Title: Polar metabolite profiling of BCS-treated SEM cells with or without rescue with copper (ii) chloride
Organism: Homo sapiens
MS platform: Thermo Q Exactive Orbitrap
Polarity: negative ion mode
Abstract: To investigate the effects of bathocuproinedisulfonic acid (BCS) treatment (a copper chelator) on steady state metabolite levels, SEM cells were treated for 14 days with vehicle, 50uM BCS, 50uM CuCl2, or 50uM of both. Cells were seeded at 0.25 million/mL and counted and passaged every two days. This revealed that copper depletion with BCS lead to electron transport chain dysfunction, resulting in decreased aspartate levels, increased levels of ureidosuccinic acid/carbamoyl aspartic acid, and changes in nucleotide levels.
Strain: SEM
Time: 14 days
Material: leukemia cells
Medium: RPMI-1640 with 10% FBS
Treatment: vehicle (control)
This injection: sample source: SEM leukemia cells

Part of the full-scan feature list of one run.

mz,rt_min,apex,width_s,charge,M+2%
75.009,0.12,9.8e6,6,-,-
75.009,0.29,9.3e6,4,-,-
75.009,0.33,9.5e6,6,-,-
75.009,0.59,9.4e6,8,-,-
94.981,0.73,4.4e6,8,-,-
75.009,0.75,9.3e6,7,-,-
75.009,0.82,9.3e6,6,-,-
75.009,0.89,9.4e6,11,-,-
94.981,0.89,4.6e6,8,-,-
75.009,1.03,8.8e6,6,-,-
94.981,1.11,4.5e6,5,-,-
75.009,1.21,8.5e6,8,-,-
75.009,1.29,8.6e6,8,-,-
94.981,1.29,4.6e6,9,-,-
75.009,1.39,9.0e6,8,-,-
94.981,1.41,4.6e6,8,-,-
75.009,1.49,8.7e6,6,-,-
885.556,1.74,1.0e7,7,1,-
834.533,1.74,2.9e6,7,1,-
836.552,1.74,2.3e6,9,1,-
339.200,1.74,2.0e6,7,1,-
883.541,1.74,2.0e6,7,1,-
325.185,1.76,9.0e6,7,1,5
654.305,1.76,3.7e6,6,1,6
298.943,1.76,2.3e6,7,-,-
312.172,1.76,2.0e6,8,-,-
788.551,1.77,6.1e6,9,1,20
94.981,1.77,4.9e6,24,-,-
283.264,1.79,1.4e7,9,1,-
311.169,1.79,1.3e7,7,-,-
297.153,1.79,7.4e6,8,1,-
255.233,1.81,1.9e7,9,1,-
312.291,1.81,2.5e6,9,1,-
306.985,1.82,3.9e7,10,-,-
75.009,1.82,1.0e7,6,-,-
349.009,1.82,6.3e6,10,1,11
228.014,1.82,4.8e6,11,1,-
351.979,1.82,4.7e6,10,-,-
276.987,1.82,3.8e6,10,1,8
378.987,1.82,3.4e6,10,-,-
335.009,1.82,3.1e6,12,-,-
265.029,1.82,2.6e6,8,1,-
153.997,1.84,7.2e7,12,1,4
847.007,1.84,4.9e7,9,1,22
180.013,1.84,3.3e6,12,-,-
94.114,1.84,2.4e6,6,-,-
260.992,1.84,2.3e6,11,1,20
391.024,1.84,2.3e6,9,1,-
224.002,1.84,2.0e6,9,-,-
422.996,1.86,5.3e8,9,1,9
379.007,1.86,4.5e8,10,1,8
226.018,1.86,1.2e8,10,1,1
333.014,1.86,5.1e7,10,1,14
242.013,1.86,4.2e7,9,1,5
350.975,1.86,3.2e7,9,-,-
332.006,1.86,8.4e6,9,-,-
454.968,1.86,7.5e6,9,-,-
347.034,1.86,7.2e6,9,1,5
364.988,1.86,6.9e6,9,1,-
307.989,1.86,4.8e6,9,1,-
308.981,1.86,3.5e6,10,-,-
275.979,1.86,2.7e6,10,-,-
352.971,1.86,2.7e6,9,1,-
426.990,1.86,1.9e6,9,1,-
152.989,1.87,6.6e6,12,-,-
374.245,1.89,1.0e7,9,1,-
274.003,1.89,7.3e6,7,1,4
169.992,1.89,5.7e6,13,1,7
408.981,1.89,4.9e6,9,1,18
798.254,1.89,3.2e6,7,-,-
293.176,1.91,6.3e6,9,1,-
309.171,1.91,2.8e6,7,1,-
820.575,1.91,4.0e6,22,1,17
846.594,1.91,2.6e6,19,1,-
792.545,1.91,2.1e6,16,1,26
199.170,1.91,2.1e6,12,-,-
848.609,1.91,2.0e6,31,-,-
547.962,1.96,1.9e7,10,1,40
75.009,1.99,9.0e6,25,-,-
157.123,2.01,1.4e7,9,1,-
171.139,2.01,4.6e6,12,1,-
346.051,2.01,3.3e6,14,1,-
192.049,2.06,1.1e7,7,1,4
333.092,2.06,9.5e6,7,1,4
289.102,2.06,2.5e6,7,1,5
315.197,2.06,2.5e6,12,1,-
143.108,2.09,9.6e6,10,1,-
165.041,2.09,7.4e6,9,1,9
373.130,2.11,5.6e6,8,1,3
242.176,2.18,4.9e6,6,1,-
129.092,2.21,1.1e7,7,1,-
208.007,2.21,2.3e6,7,1,-
457.054,2.23,3.6e6,7,1,8
94.981,2.23,5.0e6,43,-,-
153.023,2.23,2.6e6,7,-,-
155.986,2.31,5.3e7,7,1,34
199.976,2.31,1.3e7,7,1,33
141.983,2.31,7.9e6,7,1,31
129.056,2.31,6.3e6,7,1,-
161.036,2.31,6.1e6,7,1,1
125.988,2.31,5.0e6,7,1,33
135.056,2.33,5.6e7,6,1,-
115.076,2.33,1.9e7,6,1,-
312.996,2.33,6.8e6,12,1,8
165.067,2.33,4.2e6,6,1,-
237.052,2.33,3.9e6,4,1,15
515.981,2.33,3.4e6,4,1,-
121.041,2.33,3.3e6,4,-,-
151.051,2.33,3.2e6,6,-,-
149.036,2.33,2.0e6,6,-,-
75.009,2.38,9.4e6,6,-,-
75.009,2.51,9.1e6,9,-,-
91.022,2.66,3.0e6,92,-,-
170.002,2.76,1.6e7,15,1,33
75.009,2.76,8.6e6,6,-,-
232.987,2.76,2.7e6,10,1,6
261.937,2.78,2.1e6,14,-,-
195.030,2.88,3.2e6,17,1,-
178.992,2.91,5.6e6,73,1,-
227.020,2.91,3.5e6,14,1,1
94.981,2.93,5.5e6,27,-,-
121.029,2.93,4.9e6,12,1,-
254.067,2.96,2.7e6,20,1,2
148.994,2.98,3.0e6,42,-,-
111.009,3.01,7.2e6,5,-,-
83.014,3.11,5.7e6,12,1,-
111.009,3.13,4.1e7,12,1,1
148.994,3.18,2.6e6,35,-,-
151.040,3.23,2.4e6,18,1,-
126.968,3.28,4.1e6,9,-,-
75.009,3.33,8.7e6,16,-,-
124.991,3.33,3.6e6,15,-,-
458.909,3.35,3.2e7,36,1,-
410.960,3.35,7.5e6,19,1,9
94.981,3.36,5.8e6,24,-,-
223.025,3.36,2.5e6,19,1,-
122.991,3.38,5.6e6,10,-,-
460.905,3.48,5.6e6,37,-,-
381.970,3.48,3.7e6,24,-,-
854.889,3.50,4.4e6,18,1,33
426.913,3.50,2.2e6,28,-,-
129.019,3.53,2.9e6,6,-,-
126.968,3.55,1.2e7,15,-,-
94.981,3.55,5.8e6,34,-,-
338.958,3.60,1.5e7,30,1,13
129.019,3.60,4.8e6,9,1,-
426.937,3.62,3.0e8,35,1,13
292.964,3.62,1.2e7,44,1,-
365.975,3.62,4.4e6,30,1,-
430.929,3.62,1.9e6,27,1,-
138.020,3.62,4.2e6,9,-,-
142.963,3.65,7.9e6,54,1,8
429.936,3.65,6.9e6,37,-,-
184.961,3.70,7.0e7,71,-,-
154.963,3.70,3.5e7,73,-,-
110.991,3.70,2.8e7,18,-,-
123.009,3.72,4.7e6,66,-,-
822.914,3.75,1.0e7,47,-,-
185.964,3.75,4.8e6,58,-,-
156.959,3.77,3.6e6,66,-,-
122.991,3.80,2.8e7,10,-,-
126.968,3.80,1.4e7,23,1,-
170.958,3.80,3.7e6,53,-,-
136.004,3.82,4.1e6,42,-,-
117.019,3.82,3.0e6,12,-,-
212.965,3.82,2.2e6,18,-,-
110.991,3.84,4.5e7,9,-,-
186.957,3.84,6.5e6,60,-,-
258.097,3.87,2.4e6,4,-,-
228.951,3.89,1.6e7,69,-,-
398.961,3.94,4.0e6,9,-,-
382.947,3.94,3.6e6,34,-,-
198.002,3.94,2.0e6,9,-,-
110.991,3.97,5.1e7,6,-,-
394.987,3.97,5.8e6,9,-,-
123.994,3.97,3.8e6,19,-,-
153.007,3.97,2.5e6,45,-,-
289.953,3.99,4.0e6,50,-,-
151.981,4.01,5.9e6,28,-,-
106.996,4.01,2.1e6,7,-,-
155.993,4.04,9.0e6,20,-,-
139.989,4.06,2.0e7,17,-,-
255.982,4.09,2.6e6,13,-,-
126.968,4.11,1.4e7,32,-,-
114.968,4.11,2.8e6,64,-,-
139.023,4.11,2.6e6,13,-,-
110.991,4.14,6.6e7,15,-,-
202.987,4.14,2.2e6,13,-,-
148.994,4.16,2.0e6,6,-,-
153.993,4.18,1.1e7,41,1,-
291.957,4.18,3.0e6,14,-,-
230.947,4.18,2.4e6,7,-,-
111.009,4.21,4.9e6,31,-,-
257.865,4.21,4.5e6,19,-,-
259.970,4.21,3.6e6,15,-,-
136.004,4.21,3.2e6,13,-,-
260.004,4.21,2.3e6,10,-,-
229.016,4.21,2.2e6,15,-,-
395.183,4.23,3.7e6,5,-,-
257.937,4.23,2.4e6,29,-,-
153.988,4.26,3.3e6,22,-,-
164.018,4.26,2.5e6,9,-,-
233.977,4.26,2.1e6,7,-,-
823.917,4.28,3.2e6,25,-,-
167.005,4.28,2.1e6,15,-,-
258.010,4.30,1.1e7,32,-,-
394.749,4.30,5.1e6,16,-,-
110.991,4.31,7.1e7,9,-,-
120.999,4.31,2.3e6,12,-,-
87.885,4.33,1.3e7,29,-,-
154.985,4.33,9.1e6,38,-,-
138.968,4.33,3.8e6,51,-,-
170.958,4.38,3.1e6,12,-,-
261.990,4.38,2.5e6,10,-,-
241.974,4.38,2.3e6,11,-,-
110.991,4.40,7.6e7,7,-,-
154.996,4.40,2.7e6,13,-,-
199.991,4.40,2.5e6,13,-,-
151.981,4.43,9.8e6,48,-,-
255.980,4.43,2.9e6,6,-,-
391.180,4.43,2.3e6,12,-,-
198.986,4.43,2.1e6,13,-,-
88.107,4.43,2.0e6,10,-,-
87.997,4.45,4.4e6,25,-,-
260.006,4.45,3.2e6,13,-,-
202.987,4.45,3.0e6,25,-,-
398.805,4.45,2.7e6,3,-,-
110.991,4.48,6.5e7,6,-,-
138.020,4.48,4.5e7,38,-,-
394.992,4.48,1.4e7,15,-,-
257.872,4.48,9.7e6,4,-,-
205.974,4.48,3.0e6,16,-,-
394.758,4.50,6.6e6,4,-,-
261.974,4.50,5.1e6,12,-,-
124.987,4.50,4.0e6,51,-,-
82.996,4.50,3.3e6,55,-,-
198.002,4.50,3.3e6,13,-,-
171.996,4.50,2.7e6,12,-,-
214.995,4.50,2.5e6,13,-,-
153.992,4.52,1.0e7,10,-,-
170.991,4.52,2.4e6,15,-,-
257.970,4.54,2.7e7,109,-,-
394.744,4.54,4.2e6,8,-,-
110.991,4.55,7.7e7,7,-,-
140.982,4.55,2.5e7,42,1,-
258.094,4.55,1.1e7,8,-,-
107.991,4.55,8.6e6,127,-,-
229.016,4.55,2.1e6,3,-,-
136.004,4.55,2.0e6,6,-,-
256.973,4.57,5.8e6,28,-,-
226.008,4.59,3.5e6,28,-,-
122.991,4.60,6.5e7,122,1,-
87.996,4.60,5.5e6,9,-,-
112.987,4.60,4.6e6,112,-,-
94.996,4.60,2.8e6,7,-,-
246.985,4.60,2.8e6,6,-,-
233.982,4.62,3.1e7,112,-,-
217.987,4.62,1.6e7,111,-,-
262.984,4.62,3.8e6,62,-,-
155.976,4.62,3.4e6,55,-,-
391.181,4.62,2.8e6,13,-,-
154.996,4.62,2.6e6,9,-,-
94.980,4.62,2.4e6,6,-,-
261.989,4.62,2.3e6,9,-,-
258.026,4.64,2.3e6,36,-,-
152.989,4.64,2.0e8,125,-,-
139.989,4.64,3.3e7,31,-,-
124.994,4.64,1.4e7,130,-,-
164.989,4.64,4.5e6,108,-,-
153.989,4.64,3.2e6,31,-,-
205.974,4.64,2.6e6,15,-,-
241.974,4.64,2.0e6,6,-,-
110.991,4.67,7.3e7,12,-,-
196.979,4.67,4.8e7,117,-,-
394.931,4.67,7.1e6,48,-,-
226.009,4.67,5.0e6,26,-,-
795.941,4.67,2.6e6,25,-,-
229.016,4.67,2.3e6,5,-,-
140.990,4.69,3.0e6,19,-,-
214.995,4.69,2.4e6,13,-,-
171.015,4.72,6.8e6,90,-,-
301.011,4.72,4.2e6,89,-,-
199.991,4.72,3.0e6,23,-,-
184.023,4.72,2.8e6,17,-,-
244.974,4.74,1.1e7,108,-,-
274.980,4.74,1.0e7,111,-,-
87.996,4.74,4.7e6,6,-,-
138.991,4.74,4.3e6,47,-,-
352.981,4.74,3.7e6,82,-,-
155.976,4.74,3.5e6,13,-,-
395.180,4.76,5.6e6,8,-,-
216.979,4.77,1.3e7,105,-,-
154.985,4.77,9.2e6,26,-,-
243.986,4.77,3.0e6,13,-,-
351.979,4.79,2.2e7,111,-,-
232.993,4.79,5.6e6,13,-,-
106.996,4.79,4.3e6,51,-,-
206.990,4.79,4.0e6,31,-,-
260.969,4.79,3.8e6,22,-,-
212.018,4.79,3.4e6,29,-,-
394.747,4.81,4.0e6,6,-,-
391.178,4.81,2.1e6,6,-,-
398.806,4.81,3.0e6,15,-,-
189.979,4.81,2.4e6,10,-,-
111.994,4.84,5.9e6,114,-,-
261.974,4.84,5.3e6,6,-,-
173.007,4.84,3.3e6,20,-,-
88.107,4.84,2.3e6,13,-,-
198.990,4.86,2.9e7,106,-,-
257.963,4.86,1.0e7,58,-,-
391.182,4.86,3.0e6,9,-,-
153.993,4.89,1.3e7,12,1,-
154.985,4.89,9.1e6,10,-,-
259.970,4.89,5.2e6,63,-,-
225.997,4.89,4.6e6,12,-,-
82.996,4.89,3.8e6,9,-,-
261.990,4.89,2.8e6,6,-,-
273.976,4.91,7.0e7,112,-,-
275.980,4.91,6.8e7,114,-,-
139.989,4.91,3.4e7,22,-,-
140.982,4.91,2.8e7,44,-,-
201.021,4.91,4.9e6,60,-,-
123.986,4.91,4.2e6,51,-,-
120.999,4.91,3.3e6,39,-,-
218.990,4.91,2.8e6,12,-,-
258.026,4.93,2.5e6,7,-,-
87.885,4.94,2.1e7,38,-,-
214.995,4.94,3.2e6,7,-,-
229.016,4.94,2.9e6,14,-,-
277.992,4.96,4.7e6,22,-,-
259.984,4.98,4.2e8,112,1,-
110.991,4.98,7.7e7,10,-,-
232.974,4.98,4.4e7,107,-,-
242.982,4.98,2.2e7,110,-,-
245.982,4.98,2.1e7,108,-,-
168.984,4.98,1.9e7,119,-,-
258.089,4.98,1.1e7,15,-,-
257.868,4.98,9.1e6,3,-,-
138.942,4.98,2.3e6,16,-,-
147.015,4.98,2.1e6,7,-,-
258.018,5.00,4.4e6,99,-,-
162.002,5.01,7.6e6,109,-,-
275.972,5.01,7.6e6,112,-,-
214.987,5.01,5.5e6,67,-,-
138.991,5.01,4.5e6,19,-,-
260.969,5.01,4.4e6,10,-,-
257.959,5.03,1.3e7,96,-,-
228.978,5.03,8.0e6,86,-,-
258.097,5.03,5.9e6,8,-,-
260.006,5.03,3.2e6,13,-,-
88.106,5.03,2.2e6,6,-,-
226.009,5.06,4.7e6,23,-,-
214.995,5.06,3.0e6,9,-,-
260.992,5.08,3.5e7,106,-,-
257.967,5.08,2.7e7,114,-,-
153.992,5.08,1.1e7,6,-,-
394.931,5.08,9.0e6,28,-,-
198.002,5.08,4.8e6,41,-,-
207.982,5.08,3.2e6,26,-,-
241.974,5.08,2.7e6,12,-,-
236.969,5.08,2.0e6,6,-,-
229.974,5.08,2.0e6,6,-,-
231.990,5.11,3.3e7,111,-,-
198.986,5.11,2.6e6,41,-,-
164.018,5.11,2.5e6,6,-,-
201.997,5.11,2.0e6,6,-,-
110.991,5.13,7.5e7,15,-,-
151.981,5.13,7.1e6,7,-,-
197.481,5.13,6.3e6,35,-,-
234.985,5.13,4.5e6,6,-,-
199.991,5.13,2.9e6,15,-,-
335.016,5.13,2.8e6,17,-,-
88.106,5.13,2.6e6,10,-,-
263.972,5.13,2.1e6,25,-,-
395.180,5.15,6.6e6,17,-,-
204.979,5.15,1.1e7,105,-,-
228.997,5.15,4.1e6,25,-,-
170.991,5.15,4.1e6,17,-,-
261.995,5.17,5.5e6,70,-,-
307.022,5.17,2.5e6,15,-,-
352.971,5.18,1.4e7,112,1,-
87.997,5.18,6.7e6,16,-,-
350.975,5.20,1.5e8,112,-,-
258.026,5.22,2.4e6,20,-,-
87.885,5.23,2.3e7,13,-,-
201.992,5.23,8.9e6,109,-,-
154.996,5.23,2.6e6,19,-,-
286.971,5.23,2.4e6,8,-,-
277.990,5.25,4.5e6,9,-,-
138.986,5.25,5.2e8,117,1,-
231.982,5.25,2.5e7,106,-,-
193.008,5.25,1.1e7,112,-,-
257.869,5.25,9.2e6,9,-,-
212.984,5.25,7.2e6,109,-,-
147.030,5.25,6.8e6,15,-,-
123.994,5.25,5.1e6,39,-,-
189.979,5.25,3.1e6,12,-,-
398.966,5.27,8.0e6,26,-,-
258.089,5.28,1.1e7,6,1,-
305.970,5.28,6.1e6,71,-,-
